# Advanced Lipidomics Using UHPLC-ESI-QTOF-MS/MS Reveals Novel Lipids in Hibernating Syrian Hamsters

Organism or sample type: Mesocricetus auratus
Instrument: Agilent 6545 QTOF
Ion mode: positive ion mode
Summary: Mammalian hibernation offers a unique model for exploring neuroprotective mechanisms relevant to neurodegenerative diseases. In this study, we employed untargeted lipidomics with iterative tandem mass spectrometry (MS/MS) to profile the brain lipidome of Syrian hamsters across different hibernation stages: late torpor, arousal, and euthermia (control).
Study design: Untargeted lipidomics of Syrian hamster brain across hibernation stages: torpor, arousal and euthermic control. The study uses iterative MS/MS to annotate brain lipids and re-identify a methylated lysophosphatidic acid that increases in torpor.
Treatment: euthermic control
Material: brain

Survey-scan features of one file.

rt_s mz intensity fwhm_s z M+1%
258 578.417 1.6e3 6 1 41
258 455.385 1.4e3 5 - -
258 814.557 1.0e3 7 - -
258 325.228 8.5e2 190 - -
258 816.570 7.2e2 27 - -
258 1080.797 6.9e2 36 - -
259 456.368 4.6e3 4 1 37
259 439.342 4.1e3 6 - -
259 372.346 2.3e3 6 1 33
259 106.966 2.2e3 100 - -
259 788.541 2.2e3 15 1 49
259 314.305 2.0e3 4 - -
259 782.665 1.1e3 12 - -
259 573.410 1.1e3 6 - -
259 532.386 9.2e2 4 - -
259 515.409 8.6e2 12 - -
259 810.523 8.5e2 15 1 75
259 113.133 8.2e2 20 - -
259 836.540 7.9e2 16 - -
259 659.511 7.8e2 99 - -
260 397.271 6.5e3 8 1 28
260 128.954 6.1e3 345 - -
260 747.591 5.4e3 5 1 46
260 805.539 5.1e3 7 1 65
260 267.268 2.2e3 5 - -
260 463.303 2.2e3 5 1 31
260 457.285 2.1e3 7 1 28
260 188.968 1.5e3 27 - -
260 437.352 1.4e3 10 - -
260 539.286 1.4e3 5 - -
260 769.573 1.4e3 6 1 50
260 746.592 1.3e3 5 - -
260 742.635 1.3e3 4 - -
260 529.231 1.2e3 5 - -
260 857.571 1.1e3 18 - -
260 474.379 1.0e3 7 - -
260 230.957 9.6e2 96 - -
260 485.285 9.2e2 6 - -
260 873.566 8.7e2 9 - -
260 268.998 8.6e2 142 - -
260 140.068 8.4e2 9 - -
260 883.531 7.5e2 9 - -
260 475.386 7.3e2 5 - -
260 1036.770 6.9e2 30 - -
261 783.663 5.3e3 8 1 48
261 395.305 3.5e3 10 1 31
261 429.288 1.9e3 12 1 28
261 279.159 1.8e3 10 - -
261 856.534 1.5e3 25 1 57
261 821.517 1.0e3 11 - -
262 156.138 4.3e3 386 - -
262 536.372 3.3e3 5 1 32
262 409.320 3.3e3 9 1 30
262 423.337 3.1e3 10 - -
262 874.579 2.0e3 13 1 50
262 728.585 1.2e3 42 - -
262 573.458 9.5e2 58 - -
262 363.310 8.7e2 72 - -
262 111.044 7.3e2 45 - -
263 385.346 6.0e3 6 1 33
263 481.399 2.6e3 4 - -
263 182.165 1.3e3 25 - -
263 383.329 1.2e3 9 - -
263 358.367 1.1e3 53 - -
263 601.473 9.1e2 122 - -
263 854.553 9.1e2 12 - -
263 830.519 8.5e2 9 - -
263 992.744 7.7e2 36 - -
263 559.428 7.5e2 26 - -
264 635.463 1.0e3 5 - -
264 101.060 9.0e2 58 - -
264 270.315 8.9e2 53 - -
264 812.540 8.6e2 14 - -
264 549.421 8.0e2 35 - -
264 529.424 7.4e2 36 - -
264 458.326 7.2e2 7 - -
265 429.370 3.8e3 18 - -
265 393.296 2.7e3 19 - -
265 814.524 2.5e3 35 1 51
265 832.532 2.2e3 23 1 55
265 413.266 2.0e3 23 - -
265 407.314 1.7e3 4 - -
265 854.518 1.3e3 52 1 43
265 259.190 9.2e2 33 - -
265 904.692 8.9e2 45 - -
265 459.394 8.7e2 6 - -
265 839.526 8.3e2 34 - -
265 948.718 8.2e2 31 - -
265 388.341 7.9e2 35 - -
265 898.579 7.9e2 24 - -
265 129.054 7.9e2 21 - -
265 858.545 7.3e2 18 - -
265 517.433 7.0e2 7 - -
265 566.427 6.9e2 55 - -
266 781.631 1.1e3 4 - -
266 593.447 7.7e2 7 - -
267 823.657 4.7e3 4 - -
267 712.454 1.2e3 4 - -
267 439.298 1.0e3 4 - -
268 856.566 1.7e3 15 - -
